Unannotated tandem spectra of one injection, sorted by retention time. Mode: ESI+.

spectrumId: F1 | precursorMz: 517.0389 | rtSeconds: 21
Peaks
136.0616 = 192
182.0809 = 43
211.0056 = 50
260.1185 = 46
261.9579 = 48
268.1051 = 704
269.1057 = 44
277.0043 = 47
278.0104 = 63
279.0152 = 42
280.0945 = 54
298.0906 = 42
307.9534 = 115
312.0205 = 166
321.9985 = 69
323.0076 = 44
335.1069 = 49
358.0114 = 117
397.0312 = 181
399.0280 = 59
443.0205 = 677
517.0376 = 999

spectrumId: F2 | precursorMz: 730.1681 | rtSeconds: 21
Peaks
303.1373 = 265
303.9752 = 93
348.0716 = 139
352.9126 = 106
354.9128 = 258
356.9818 = 409
358.9776 = 349
409.9849 = 251
411.9823 = 271
460.9193 = 156
462.9118 = 141
462.9877 = 223
464.9842 = 321
515.9181 = 224
515.9879 = 185
517.9867 = 535
568.9220 = 175
570.9174 = 125
570.9903 = 92
623.9254 = 91
623.9918 = 206
730.1657 = 999

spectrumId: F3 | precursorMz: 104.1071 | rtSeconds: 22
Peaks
58.0663 = 616
59.0742 = 64
60.0820 = 793
104.1046 = 999

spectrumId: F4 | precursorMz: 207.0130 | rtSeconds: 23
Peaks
104.1079 = 111
104.9936 = 11
120.0751 = 6
138.9362 = 13
207.0135 = 999

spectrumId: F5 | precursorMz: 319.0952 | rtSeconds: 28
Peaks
94.9309 = 17
122.9253 = 13
136.9393 = 200
138.9370 = 264
168.9479 = 6
176.9315 = 6
184.1767 = 6
218.9424 = 75
220.9004 = 22
220.9416 = 139
234.9145 = 22
236.9139 = 93
237.1432 = 5
258.9801 = 16
274.9108 = 29
319.0966 = 999

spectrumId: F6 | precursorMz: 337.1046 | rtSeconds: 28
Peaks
59.0626 = 13
91.0596 = 9
136.9381 = 28
138.9385 = 68
140.9388 = 35
164.0697 = 10
176.8701 = 10
236.9135 = 32
238.9173 = 43
238.9737 = 13
238.9969 = 16
239.0968 = 19
255.0213 = 26
255.0984 = 59
261.9347 = 9
277.0639 = 16
277.0937 = 16
277.1187 = 13
292.8773 = 9
292.8884 = 14
319.2322 = 21
337.1038 = 999

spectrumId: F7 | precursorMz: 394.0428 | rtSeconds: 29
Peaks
104.1092 = 63
112.8949 = 62
116.0721 = 93
136.9388 = 113
138.0637 = 60
176.8734 = 68
179.9973 = 88
197.9790 = 51
236.9947 = 169
237.9874 = 130
245.9606 = 80
248.0982 = 69
265.1153 = 54
295.9346 = 69
296.0358 = 82
296.0637 = 999
311.9688 = 52
312.1354 = 148
312.1957 = 52
319.8912 = 52
334.1040 = 67
394.0381 = 163

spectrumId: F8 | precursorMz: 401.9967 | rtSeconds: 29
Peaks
119.0522 = 274
136.9401 = 429
138.9344 = 198
176.8760 = 167
219.9473 = 155
222.0077 = 219
237.9254 = 162
237.9862 = 999
245.9558 = 427
301.9482 = 218
302.9355 = 328
303.9165 = 219
303.9403 = 631
304.1146 = 292
304.1277 = 475
319.9157 = 150
319.9391 = 187
319.9887 = 289
320.0300 = 150
320.0906 = 921
367.2009 = 201
385.3127 = 164

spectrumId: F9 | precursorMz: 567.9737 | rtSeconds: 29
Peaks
136.9375 = 201
191.9789 = 285
208.0133 = 175
208.0249 = 165
289.9958 = 130
371.1249 = 276
371.9465 = 184
371.9628 = 221
372.0115 = 294
372.1084 = 541
387.9974 = 507
388.1021 = 376
439.9535 = 120
469.9287 = 248
469.9981 = 124
470.1052 = 124
470.1626 = 999
486.1524 = 168
507.9626 = 129
508.0302 = 172
508.1335 = 129
567.9697 = 942

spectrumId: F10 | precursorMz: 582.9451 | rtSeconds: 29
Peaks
176.8710 = 551
178.8685 = 355
218.9473 = 295
220.9438 = 197
222.9930 = 396
223.0272 = 352
226.9902 = 217
331.0564 = 201
340.8775 = 184
386.9805 = 196
387.0793 = 327
387.0981 = 697
483.0569 = 195
484.9620 = 999
485.0118 = 292
485.0851 = 414
485.1540 = 999
485.1786 = 404
522.8516 = 293
523.0958 = 278
523.1249 = 651
523.2084 = 202

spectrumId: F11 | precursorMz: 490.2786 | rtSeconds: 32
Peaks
103.1303 = 21
104.1082 = 999
119.0845 = 43
252.0674 = 20
309.9081 = 22
455.3272 = 23
473.2259 = 49
490.2802 = 378

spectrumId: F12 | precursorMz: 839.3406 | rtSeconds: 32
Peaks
425.1336 = 414
453.1642 = 999
839.3369 = 136

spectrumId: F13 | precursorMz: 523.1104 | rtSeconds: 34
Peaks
301.1408 = 21
425.1344 = 999
441.1270 = 39
523.1086 = 89

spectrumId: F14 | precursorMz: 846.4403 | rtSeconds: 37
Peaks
119.0856 = 108
135.0802 = 33
281.1381 = 72
295.1166 = 20
397.1995 = 21
415.2105 = 999
432.2374 = 513
846.4409 = 248

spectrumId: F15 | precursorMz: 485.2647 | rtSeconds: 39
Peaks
71.0621 = 261
98.0932 = 6
130.0508 = 7
133.0822 = 5
134.0887 = 5
283.1856 = 25
425.1145 = 7
450.1953 = 13
468.3216 = 31
468.3658 = 10
485.2651 = 999

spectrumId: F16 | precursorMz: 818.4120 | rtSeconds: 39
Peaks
119.0844 = 102
135.0791 = 29
281.1355 = 65
387.1841 = 286
404.2104 = 127
415.2097 = 999
432.2349 = 557
818.4193 = 376

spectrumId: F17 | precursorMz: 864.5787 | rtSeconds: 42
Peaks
119.0864 = 184
281.1449 = 54
282.1450 = 74
297.1300 = 153
298.1323 = 160
415.2088 = 999
416.2114 = 829
417.2173 = 479
431.2020 = 193
432.2274 = 712
433.2268 = 245
433.2486 = 142
434.2412 = 234
437.2122 = 63
449.1791 = 82
449.2137 = 80
449.2428 = 501
449.2710 = 55
450.1696 = 582
450.2462 = 784
453.1659 = 832
454.1637 = 212

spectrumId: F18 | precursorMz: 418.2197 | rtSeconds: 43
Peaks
107.0856 = 11
108.0903 = 11
119.0854 = 330
120.0884 = 318
121.0922 = 88
122.0947 = 17
133.0654 = 30
135.0797 = 49
136.0826 = 46
137.0852 = 21
249.1163 = 15
283.1375 = 13
284.1486 = 23
301.2840 = 11
383.2113 = 17
383.2357 = 13
400.2157 = 12
401.1661 = 16
401.2202 = 17
401.2391 = 11
401.3335 = 20
418.2198 = 999

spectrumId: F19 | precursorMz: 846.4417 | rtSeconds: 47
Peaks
119.0854 = 82
135.0802 = 23
281.1373 = 60
415.2101 = 999
432.2375 = 293
846.4413 = 182

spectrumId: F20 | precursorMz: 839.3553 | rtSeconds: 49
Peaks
425.1462 = 566
453.1673 = 999
454.1681 = 32
455.1722 = 36
839.3531 = 373

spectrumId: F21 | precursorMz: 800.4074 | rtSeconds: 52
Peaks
119.0855 = 86
135.0775 = 23
281.1361 = 58
295.1211 = 38
313.1213 = 141
369.1824 = 544
386.0287 = 25
386.2099 = 307
386.2632 = 24
399.1983 = 34
415.2109 = 999
432.2407 = 296
453.1832 = 24
454.1790 = 25
800.4064 = 431

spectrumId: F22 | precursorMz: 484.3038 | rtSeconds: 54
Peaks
71.0857 = 11
88.1129 = 278
89.0598 = 11
100.1153 = 7
113.1302 = 8
133.0681 = 7
133.0875 = 8
157.1577 = 18
175.1313 = 8
177.1123 = 9
201.1872 = 12
245.2104 = 22
279.1749 = 7
283.1754 = 11
333.2670 = 8
391.3071 = 17
449.3493 = 9
467.3580 = 157
484.3041 = 999

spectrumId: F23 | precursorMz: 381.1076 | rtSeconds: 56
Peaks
102.1284 = 51
103.1255 = 7
103.1338 = 26
220.1787 = 7
225.1098 = 10
239.1242 = 10
239.1351 = 7
251.0486 = 10
260.9570 = 14
299.1542 = 8
299.1664 = 44
321.1393 = 12
363.3123 = 8
381.1108 = 999

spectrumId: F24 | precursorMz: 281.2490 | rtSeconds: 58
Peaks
65.0389 = 23
83.0868 = 21
84.0811 = 22
95.0843 = 27
105.0700 = 46
107.0867 = 21
121.0300 = 40
122.0328 = 31
133.0653 = 319
133.1003 = 21
135.0832 = 37
147.1122 = 27
149.0228 = 545
150.0268 = 803
151.0276 = 999
161.1316 = 29
167.1480 = 24
205.0879 = 39
206.0904 = 83
207.0919 = 191
263.2342 = 84
281.2501 = 222

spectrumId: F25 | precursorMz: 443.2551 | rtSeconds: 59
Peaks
59.0627 = 239
59.0834 = 12
101.1099 = 12
119.0859 = 197
121.0017 = 14
135.0779 = 14
147.1179 = 18
164.9910 = 16
263.1285 = 15
264.1325 = 15
301.1327 = 32
305.2314 = 13
314.1154 = 24
323.1722 = 14
323.2327 = 33
360.9653 = 24
398.2148 = 13
408.2836 = 10
425.3016 = 12
425.3880 = 24
426.2235 = 13
443.2556 = 999

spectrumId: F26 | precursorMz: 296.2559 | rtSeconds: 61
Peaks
121.0282 = 33
149.0231 = 999
205.0856 = 169
279.1589 = 219
296.2549 = 205

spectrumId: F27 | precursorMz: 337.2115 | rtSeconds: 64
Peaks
59.0631 = 628
119.0851 = 16
133.0659 = 86
159.1164 = 44
187.1134 = 31
279.0898 = 45
296.1626 = 15
320.2361 = 51
337.2143 = 999

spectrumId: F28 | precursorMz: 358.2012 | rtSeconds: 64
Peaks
59.0619 = 27
91.0585 = 74
121.0998 = 34
123.0764 = 28
149.0212 = 59
152.0622 = 56
167.0815 = 39
173.1350 = 47
205.0874 = 87
229.0451 = 37
256.9641 = 333
281.0992 = 26
298.1760 = 61
298.2223 = 26
313.1469 = 224
323.2211 = 27
323.2562 = 87
341.0915 = 999
341.1860 = 94
341.2308 = 150
341.2889 = 37
358.1963 = 720

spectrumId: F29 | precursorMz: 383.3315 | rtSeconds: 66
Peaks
71.0608 = 8
88.1133 = 18
95.0855 = 10
107.0496 = 6
119.0855 = 12
133.0645 = 18
145.1024 = 16
147.1151 = 7
149.1300 = 7
157.0983 = 8
184.0733 = 26
185.1417 = 6
231.1118 = 7
233.1082 = 21
239.1866 = 7
247.2359 = 7
249.1089 = 26
301.1394 = 289
322.9897 = 27
348.2954 = 13
366.2939 = 9
383.3305 = 999

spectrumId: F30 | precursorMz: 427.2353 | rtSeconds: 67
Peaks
59.0625 = 190
88.1124 = 12
98.9746 = 8
209.1178 = 6
262.9794 = 13
315.1785 = 28
329.1142 = 43
345.1295 = 7
345.1885 = 11
385.1606 = 23
409.3260 = 12
427.2322 = 999

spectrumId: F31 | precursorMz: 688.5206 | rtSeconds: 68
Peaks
89.0594 = 8
131.1072 = 8
133.0850 = 8
157.1631 = 8
201.1795 = 12
245.2112 = 9
274.2727 = 316
309.2028 = 7
479.3560 = 20
671.4890 = 54
688.5145 = 999

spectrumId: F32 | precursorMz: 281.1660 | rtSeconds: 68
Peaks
57.0724 = 56
95.0865 = 27
121.0288 = 44
122.0317 = 39
123.0335 = 44
149.0233 = 601
150.0263 = 909
151.0285 = 999
165.0984 = 23
169.0400 = 38
205.0885 = 44
206.0871 = 63
207.0909 = 208
225.1025 = 52
245.2221 = 53
263.2350 = 29
281.1644 = 309

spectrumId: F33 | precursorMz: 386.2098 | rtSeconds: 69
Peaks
57.0728 = 58
88.1113 = 44
119.0872 = 125
133.0645 = 51
135.0845 = 65
137.0588 = 113
159.0808 = 174
173.1303 = 113
187.1062 = 82
193.1523 = 49
201.1272 = 69
215.1423 = 401
219.1364 = 159
301.2126 = 46
301.2211 = 42
313.1183 = 999
351.2440 = 91
369.1888 = 528
369.2252 = 49
369.2722 = 68
369.3218 = 54
386.2130 = 599

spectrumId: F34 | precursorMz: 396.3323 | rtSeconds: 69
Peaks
89.0604 = 78
133.0855 = 115
177.1106 = 48
195.1237 = 44
239.1479 = 341
379.3037 = 999
396.3276 = 976

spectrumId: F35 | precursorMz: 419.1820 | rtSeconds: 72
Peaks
149.0263 = 12
149.1319 = 11
184.0726 = 39
239.1781 = 6
275.1661 = 11
293.1690 = 7
382.3348 = 10
383.3272 = 25
401.3314 = 59
419.1819 = 999

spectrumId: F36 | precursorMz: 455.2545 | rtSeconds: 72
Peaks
59.0630 = 372
119.0840 = 12
228.2337 = 73
395.1269 = 21
437.3198 = 16
438.3468 = 79
455.2526 = 999

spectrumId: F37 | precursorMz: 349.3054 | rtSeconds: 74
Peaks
59.0623 = 446
71.0603 = 38
149.0184 = 12
149.0292 = 17
160.8999 = 12
224.1432 = 14
229.0019 = 29
293.1264 = 16
332.2464 = 17
332.2657 = 43
349.3021 = 999

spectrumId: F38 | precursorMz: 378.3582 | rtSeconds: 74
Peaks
88.1131 = 900
100.1155 = 186
129.0211 = 45
184.0659 = 32
184.0812 = 107
185.0787 = 91
206.0492 = 45
218.0530 = 58
256.9489 = 51
259.1504 = 64
287.1713 = 54
337.2277 = 29
343.2467 = 73
361.2294 = 90
361.2927 = 113
378.3544 = 999

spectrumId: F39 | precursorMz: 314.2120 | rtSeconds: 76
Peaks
91.0552 = 84
92.0569 = 96
95.0853 = 40
119.0857 = 999
142.1563 = 54
143.1619 = 30
149.0231 = 99
150.0254 = 59
161.0949 = 60
172.1685 = 87
195.1518 = 40
243.2117 = 39
249.1550 = 39
249.1686 = 150
261.1611 = 47
261.2202 = 59
279.1735 = 245
279.2351 = 332
296.3072 = 36
297.1545 = 53
297.1868 = 62
297.2434 = 317

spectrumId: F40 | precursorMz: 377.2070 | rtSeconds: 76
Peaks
57.0725 = 38
86.0992 = 47
88.1106 = 47
99.0903 = 44
125.0024 = 85
127.0778 = 57
167.0368 = 49
184.0725 = 427
217.0535 = 195
249.1208 = 40
256.9635 = 999
261.0458 = 184
285.2939 = 64
295.1664 = 22
304.1734 = 88
314.9467 = 22
317.1730 = 90
342.3145 = 280

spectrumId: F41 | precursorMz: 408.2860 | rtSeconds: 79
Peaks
59.0654 = 17
89.0596 = 10
130.1655 = 19
133.0841 = 17
149.0238 = 267
167.0330 = 24
195.1276 = 26
207.0312 = 27
221.1730 = 6
225.0637 = 11
231.0809 = 11
251.0391 = 6
261.1428 = 12
279.1509 = 31
279.1656 = 12
283.0465 = 31
283.0667 = 19
283.1320 = 12
335.1027 = 54
391.1631 = 73
391.2802 = 211
408.2850 = 999

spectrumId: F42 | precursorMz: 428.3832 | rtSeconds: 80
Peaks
59.0625 = 245
74.0989 = 32
88.1144 = 59
119.0880 = 29
138.0989 = 21
186.1284 = 6
240.2330 = 27
241.2374 = 41
263.1253 = 43
264.2631 = 14
356.3333 = 25
368.0227 = 25
383.2727 = 26
392.2973 = 26
392.3155 = 17
393.2917 = 17
393.3463 = 26
410.2783 = 27
411.2025 = 54
411.2652 = 27
428.3834 = 999

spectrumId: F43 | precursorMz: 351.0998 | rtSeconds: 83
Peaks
59.0657 = 36
197.1274 = 66
291.1548 = 215
291.1743 = 121
334.2157 = 144
351.0951 = 999

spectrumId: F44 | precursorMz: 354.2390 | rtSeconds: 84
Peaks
59.0551 = 26
88.1111 = 32
101.0616 = 21
111.0869 = 14
123.0848 = 23
245.0872 = 43
319.2573 = 36
337.2324 = 62
337.2894 = 12
354.2442 = 999

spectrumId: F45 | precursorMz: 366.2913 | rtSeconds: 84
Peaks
88.0790 = 24
88.1130 = 999
91.0555 = 36
195.1222 = 68
274.2310 = 37
279.0913 = 33
330.3154 = 21
348.2889 = 70
349.2957 = 108

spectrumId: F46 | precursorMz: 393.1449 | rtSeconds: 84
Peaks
133.0767 = 35
149.0262 = 60
150.0278 = 19
151.0227 = 9
168.0418 = 44
291.1585 = 26
393.1484 = 999

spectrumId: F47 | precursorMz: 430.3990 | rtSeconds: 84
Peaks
59.0615 = 97
88.1184 = 48
119.0853 = 21
133.0669 = 67
175.0772 = 26
208.0541 = 37
264.2724 = 52
279.1646 = 11
279.1905 = 32
296.2967 = 50
297.3030 = 22
392.3148 = 19
394.3157 = 13
413.2572 = 78
413.2864 = 20
413.3045 = 26
413.3260 = 39
430.3947 = 999

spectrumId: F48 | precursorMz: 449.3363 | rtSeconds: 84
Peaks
59.0616 = 201
89.1069 = 28
109.0965 = 16
133.1068 = 69
171.1478 = 29
240.2316 = 150
283.0110 = 50
369.2912 = 43
378.3002 = 58
397.2964 = 59
414.2994 = 15
431.2526 = 46
432.1793 = 232
449.3370 = 999

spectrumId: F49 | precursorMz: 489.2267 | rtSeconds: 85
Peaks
59.0634 = 510
105.0663 = 83
119.0502 = 88
119.0851 = 320
120.0882 = 148
122.0685 = 298
357.2778 = 76
357.3061 = 76
360.2166 = 205
368.2558 = 569
392.3339 = 374
416.2137 = 999
429.2281 = 224
472.2708 = 792
489.2223 = 703

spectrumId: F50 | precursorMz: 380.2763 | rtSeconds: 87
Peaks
60.0846 = 39
88.1141 = 29
102.1278 = 999
149.0205 = 44
195.1354 = 43
233.0736 = 23
251.0495 = 128
338.9587 = 28
363.1846 = 29
363.2298 = 39
363.2936 = 49
363.3168 = 97
380.2717 = 520

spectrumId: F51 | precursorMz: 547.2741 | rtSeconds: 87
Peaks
89.0610 = 59
119.0868 = 57
121.0625 = 41
133.0864 = 90
134.0917 = 35
165.0925 = 39
166.0969 = 31
177.1105 = 40
184.0731 = 219
185.0727 = 101
247.2047 = 40
248.2091 = 67
291.2286 = 79
292.2382 = 132
336.2602 = 38
403.2358 = 87
404.2344 = 165
486.3677 = 33
529.3652 = 97
529.3828 = 58
530.3796 = 999
547.2770 = 639

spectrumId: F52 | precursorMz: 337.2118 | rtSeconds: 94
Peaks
59.0628 = 999
216.9484 = 49
279.0867 = 34
279.1037 = 35
320.2878 = 21
337.2090 = 599

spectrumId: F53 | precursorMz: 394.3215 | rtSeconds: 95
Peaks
88.1122 = 45
91.0551 = 45
116.0707 = 7
116.1403 = 7
123.1130 = 7
149.0302 = 11
266.2831 = 102
293.1704 = 22
302.2588 = 19
311.1756 = 23
358.3474 = 263
358.3801 = 20
377.3083 = 13
377.3212 = 27
377.3417 = 8
394.3218 = 999

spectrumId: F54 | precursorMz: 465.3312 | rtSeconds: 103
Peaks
59.0629 = 287
60.0614 = 7
74.1014 = 7
102.1266 = 6
179.0598 = 8
209.0703 = 23
235.1466 = 40
301.1341 = 18
315.1454 = 36
315.1624 = 15
323.2417 = 16
325.2278 = 10
331.1402 = 42
361.0287 = 11
405.1542 = 35
405.1779 = 17
447.2971 = 18
448.2617 = 6
448.3051 = 24
465.3363 = 999

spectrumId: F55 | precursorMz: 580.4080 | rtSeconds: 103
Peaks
104.1063 = 27
184.0722 = 155
283.2812 = 24
284.2906 = 64
301.1384 = 149
302.1458 = 221
302.3040 = 192
504.3437 = 21
522.3571 = 999
563.3253 = 50
563.3553 = 26
580.4042 = 205

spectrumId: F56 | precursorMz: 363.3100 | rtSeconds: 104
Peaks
57.0730 = 38
59.0650 = 58
89.0620 = 182
95.0809 = 33
133.0921 = 339
149.0179 = 40
195.1224 = 999
251.0466 = 186
281.1809 = 465
303.1674 = 59
303.1908 = 29
310.2491 = 118
322.2747 = 90
328.2534 = 61
346.2651 = 31
363.3135 = 679

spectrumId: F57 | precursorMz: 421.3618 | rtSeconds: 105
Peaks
59.0638 = 315
143.1134 = 69
159.1203 = 83
231.0192 = 100
257.0060 = 52
279.1539 = 55
295.1809 = 28
310.0502 = 58
361.1532 = 93
361.2162 = 125
362.1584 = 125
386.3417 = 64
386.3556 = 32
421.3623 = 999

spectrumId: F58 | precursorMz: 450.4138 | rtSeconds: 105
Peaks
59.0621 = 186
88.1130 = 436
133.0850 = 54
283.1566 = 24
283.2591 = 16
307.1072 = 165
379.3006 = 165
397.3087 = 307
414.2947 = 38
415.3151 = 140
432.3593 = 39
433.1551 = 196
433.1712 = 59
433.1991 = 39
433.2424 = 259
433.2656 = 304
433.3244 = 78
433.3475 = 59
450.4104 = 999

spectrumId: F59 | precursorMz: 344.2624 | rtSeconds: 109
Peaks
98.9836 = 36
153.0653 = 18
174.9898 = 32
215.0267 = 21
217.1968 = 16
231.1166 = 14
235.2069 = 28
240.2662 = 90
250.9987 = 15
251.0446 = 27
298.2555 = 64
303.1469 = 52
309.2411 = 15
309.2820 = 27
326.3037 = 48
327.0062 = 71
327.0762 = 523
327.1948 = 33
327.2118 = 16
327.2396 = 90
327.2872 = 22
344.2618 = 999

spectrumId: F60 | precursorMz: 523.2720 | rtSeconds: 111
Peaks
59.0629 = 156
104.1067 = 118
105.1094 = 31
124.9990 = 40
184.0721 = 694
185.0767 = 155
340.2962 = 27
505.3493 = 346
523.2705 = 999

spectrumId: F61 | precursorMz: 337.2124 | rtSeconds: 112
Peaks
59.0633 = 999
89.0625 = 94
90.0636 = 32
133.0858 = 31
134.1011 = 21
150.1343 = 21
151.0957 = 429
152.0985 = 186
170.1566 = 22
199.1806 = 22
279.0888 = 30
279.1047 = 24
301.2777 = 58
302.2912 = 42
319.2050 = 20
319.2746 = 24
319.2954 = 26
320.2360 = 24
320.2921 = 517
337.2134 = 640

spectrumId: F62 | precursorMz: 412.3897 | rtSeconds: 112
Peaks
59.0629 = 333
133.1060 = 8
137.0923 = 8
191.1412 = 7
341.2768 = 9
352.3171 = 12
394.3148 = 10
395.3708 = 13
412.3892 = 999

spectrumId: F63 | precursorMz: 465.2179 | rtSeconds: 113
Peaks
59.0620 = 200
119.0870 = 105
131.0877 = 81
165.0450 = 47
167.0612 = 51
197.0697 = 58
206.1020 = 53
220.1248 = 333
222.1349 = 94
223.1472 = 156
225.0702 = 75
235.1485 = 999
236.9296 = 32
237.1628 = 303
281.1009 = 57
301.1392 = 50
313.1417 = 70
315.1518 = 28
325.2209 = 28
331.1441 = 716
421.0019 = 32
465.2219 = 509

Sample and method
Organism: Homo sapiens
Study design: Lipidomics of HuH-7_Lok liver cells with stable overexpression of NAFLD-associated genes (TM6SF2 wild type and E167K variant) or antisense knockdown, grown in delipidated serum medium and loaded with oleic acid. The design compares variant and wild-type overexpression with vector controls, and knockdown with scrambled controls.
Strain: HuH-7_Lok
Time: 24 hours
Dose: 200 uM
Treatment: BSA-oleic acid
Material: cells
Medium: delipidated serum DMEM
Genotype: LOC antisense knockdown
Method: positive mode QTOF
Study: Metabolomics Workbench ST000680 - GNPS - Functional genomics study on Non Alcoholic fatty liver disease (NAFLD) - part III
